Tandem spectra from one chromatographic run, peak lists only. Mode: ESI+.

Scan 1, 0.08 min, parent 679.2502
163.0742/2,243.1006/2,337.1023/44,338.1050/7,365.1331/100,366.1386/17,367.1438/2

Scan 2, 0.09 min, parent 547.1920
233.0764/16,234.0785/3,261.1098/2,337.1022/100,338.1048/21

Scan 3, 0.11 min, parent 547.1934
233.0728/12,337.1028/100,338.1069/14,339.1064/4

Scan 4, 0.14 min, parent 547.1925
233.0758/11,337.1026/100,338.1066/13

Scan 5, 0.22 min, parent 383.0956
105.0293/62,106.0339/6,149.0564/100,150.0584/11,181.0306/6,199.0422/50,200.0423/3,201.0393/7,207.0489/5,215.0201/5,225.0567/12,253.0560/3,333.2441/5,334.2459/3,339.2163/3,355.0974/7,383.0935/5

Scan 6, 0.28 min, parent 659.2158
193.9951/2,257.9879/3,303.0891/1,423.1402/2,439.1240/3,440.1263/1,585.2097/3,657.2252/1,659.2148/100

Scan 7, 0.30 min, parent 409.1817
155.0147/5,203.0472/5,218.0870/6,231.0828/10,261.9222/5,409.1794/100

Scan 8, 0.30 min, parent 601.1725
321.0938/3,397.0144/3,423.1447/3,599.2662/14,601.1721/100

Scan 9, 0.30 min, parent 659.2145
208.0157/2,219.0210/3,242.0073/2,321.0991/2,364.0607/2,423.1562/2,439.1221/7,659.2137/100

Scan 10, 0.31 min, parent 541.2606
121.0594/2,243.0680/1,322.1071/1,363.1186/1,541.2599/100

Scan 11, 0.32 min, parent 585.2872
165.0495/1,182.0815/1,303.0928/1,337.0851/1,405.1391/3,406.1414/1,412.1515/1,423.1418/1,583.2638/1,585.2870/100

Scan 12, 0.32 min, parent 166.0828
77.0332/3,91.0498/17,92.0551/4,93.0651/4,102.0410/9,103.0496/100,104.0531/13,118.0605/6,119.0676/7,120.0758/36,121.0780/6

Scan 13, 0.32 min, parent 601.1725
143.0689/4,145.0461/3,303.0894/4,330.1046/6,365.1317/6,423.1461/31,599.2596/7,601.1726/100

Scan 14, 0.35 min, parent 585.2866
136.0723/25,165.0509/24,182.0786/11,203.0637/9,243.0746/8,301.0855/19,303.0915/9,319.0685/10,365.0958/12,403.1343/9,405.1353/82,423.1475/10,525.1718/10,585.2833/100

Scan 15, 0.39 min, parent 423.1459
152.9902/12,180.9863/9,363.1254/5,405.1360/11,423.1433/100

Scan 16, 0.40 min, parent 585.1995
136.0693/5,165.0504/15,182.0823/5,337.0794/4,405.1358/19,585.1968/100

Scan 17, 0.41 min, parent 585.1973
136.0722/4,165.0515/7,166.0545/4,182.0777/6,183.0779/3,295.0620/3,301.0811/4,337.0763/4,405.1341/18,406.1308/5,585.1978/100

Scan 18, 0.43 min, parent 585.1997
136.0740/6,165.0486/8,182.0768/7,301.0782/8,405.1376/16,585.2010/100

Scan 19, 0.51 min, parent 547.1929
233.0741/14,337.1017/100,338.1046/14,339.1107/5

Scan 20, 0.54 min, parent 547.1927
121.0634/4,233.0780/14,337.1029/100,338.1051/19,339.1057/3

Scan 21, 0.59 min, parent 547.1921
121.0572/4,233.0760/12,234.0775/5,337.0613/4,337.1029/100,338.1092/12,424.1495/3

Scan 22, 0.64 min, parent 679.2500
337.1022/40,338.1046/6,365.1328/100,366.1358/18,367.1411/2

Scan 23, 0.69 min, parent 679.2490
337.1007/58,338.1034/7,365.1330/100,366.1378/20

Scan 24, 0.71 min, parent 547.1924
233.0752/10,337.1027/100,338.1054/15,339.1097/5

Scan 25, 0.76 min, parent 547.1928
233.0766/10,234.0792/3,337.1030/100,338.1067/20

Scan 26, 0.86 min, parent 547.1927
233.0750/13,234.0784/4,337.1028/100,338.1058/24,339.1107/3

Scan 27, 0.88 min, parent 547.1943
233.0733/11,337.1024/100,338.1043/17,451.0287/3

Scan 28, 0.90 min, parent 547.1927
233.0756/17,234.0790/4,337.1032/100,338.1043/22

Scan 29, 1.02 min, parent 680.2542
337.1020/46,338.1071/10,365.1342/100,366.1364/17,367.1382/3

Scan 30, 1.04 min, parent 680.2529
337.1024/51,338.1065/11,365.1343/100,366.1375/21,367.1440/3

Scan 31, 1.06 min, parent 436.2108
105.0651/100,122.0538/12,122.0899/6,148.1102/9,151.9917/5,193.0881/9,199.0101/5,211.0576/8,216.9010/7,221.0519/6,225.1070/5,233.0804/9,245.0458/5,256.0887/6,312.0614/8,313.2141/6,314.0764/8,337.1018/73,337.2021/9,338.1018/9,339.6962/11,342.9798/5,355.0963/6,393.1697/5,434.1641/12

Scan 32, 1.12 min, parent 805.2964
221.1003/8,233.0735/6,337.1021/15,382.8122/7,400.8275/6,425.1564/6,442.0311/7,451.1226/10,466.9489/9,483.0767/10,488.0918/9,513.0229/7,533.1210/6,534.7074/6,540.1752/7,570.9760/8,574.7034/6,577.1414/7,671.8793/9,687.2095/6,805.2968/100

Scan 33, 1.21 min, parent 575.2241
143.1038/3,161.0049/3,223.0695/3,233.0752/3,244.0981/2,251.0767/3,260.0880/2,261.1092/53,262.1076/7,262.1360/4,263.9315/3,266.0216/2,290.0938/3,311.0607/2,316.0131/4,337.1015/100,338.1085/14,339.1094/7,365.1335/70,366.1357/23,367.1339/4,399.0704/3,446.9809/3,461.9639/3,475.0467/3,475.9196/2,478.9858/2,486.8914/3,527.2128/3,573.1870/3

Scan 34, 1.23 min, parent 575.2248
97.0210/2,139.1156/3,160.9883/2,167.0639/4,224.0314/3,227.1962/3,233.0769/11,234.0773/3,235.0426/2,259.0680/2,261.1042/37,262.1122/7,291.0351/3,303.0919/2,306.0311/3,323.0020/3,324.9375/3,327.1120/3,333.0454/3,337.1051/78,338.1048/16,339.1089/5,364.0971/3,365.1338/100,366.1406/11,367.1389/4,367.2683/3,370.0965/2,434.0184/2,459.1216/3,482.8875/3,541.2018/2

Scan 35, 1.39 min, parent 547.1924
233.0799/10,337.1027/100,338.1066/16

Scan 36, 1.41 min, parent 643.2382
106.0278/4,127.0315/5,149.0555/100,150.0598/5,183.0938/4,187.0085/7,222.1048/5,233.0776/4,276.1388/6,315.1188/4,325.2077/4,326.1864/5,330.1042/7,332.1405/9,337.1011/12,338.1110/4,359.1874/3,363.1235/3,375.0431/4,378.8653/3,393.1213/4,423.1400/5,424.1479/4,455.0030/5,463.0535/3,478.8648/4,482.0151/6,484.1313/4,505.0397/4,525.1872/3,579.0790/3,583.2149/6,584.2287/5,593.9202/4,643.2406/100

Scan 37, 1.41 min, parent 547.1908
233.0755/12,337.1021/100,338.1053/24

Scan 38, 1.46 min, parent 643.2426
97.0237/4,116.0626/3,149.0568/36,163.0702/3,190.0419/4,261.1018/5,295.1256/4,315.1421/3,319.0605/4,325.1976/4,326.2008/5,330.1037/5,337.0383/4,338.0987/2,342.0399/2,350.1177/3,364.8385/2,365.1326/3,373.0745/2,408.1386/3,411.9186/4,414.5058/4,424.1475/3,436.9677/3,478.9493/3,481.1906/4,487.2589/3,494.8102/2,500.2713/3,535.4278/3,581.9659/3,583.2167/7,625.2454/3,627.8387/2,643.2390/100

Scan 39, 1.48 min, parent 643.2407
127.0361/8,143.0680/3,149.0304/6,149.0572/73,149.1409/3,185.0793/3,233.0869/3,242.0256/3,243.0760/3,291.0652/4,315.1160/7,316.1247/3,321.1098/4,323.1051/5,325.1954/6,327.1609/3,328.1485/4,334.1211/4,338.0706/4,338.1041/4,359.0811/3,376.0562/4,376.0861/3,380.9697/3,399.1075/4,400.0185/3,414.9799/4,437.9873/5,450.1074/3,455.1717/3,460.8734/3,463.1865/3,464.1950/4,547.0137/3,583.5145/3,643.2452/100

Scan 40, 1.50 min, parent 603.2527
143.0680/7,164.9158/8,184.1109/7,188.0717/6,203.0927/5,211.0944/7,243.0958/6,261.1048/29,289.0590/7,332.0598/5,337.1010/7,339.2162/6,364.8851/5,365.1337/100,366.1367/28,377.0421/6,378.1079/6,382.3136/6,383.0331/7,394.1093/9,413.9780/7,414.9154/6,468.9870/5,488.0775/9,489.2177/5,574.0235/7

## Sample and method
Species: Homo sapiens
Acquired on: maXis
Study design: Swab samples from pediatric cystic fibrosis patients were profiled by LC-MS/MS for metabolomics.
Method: maXis LC-MS/MS
Clinical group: pediatric cystic fibrosis
Project: Pediatric CF samples
Accession: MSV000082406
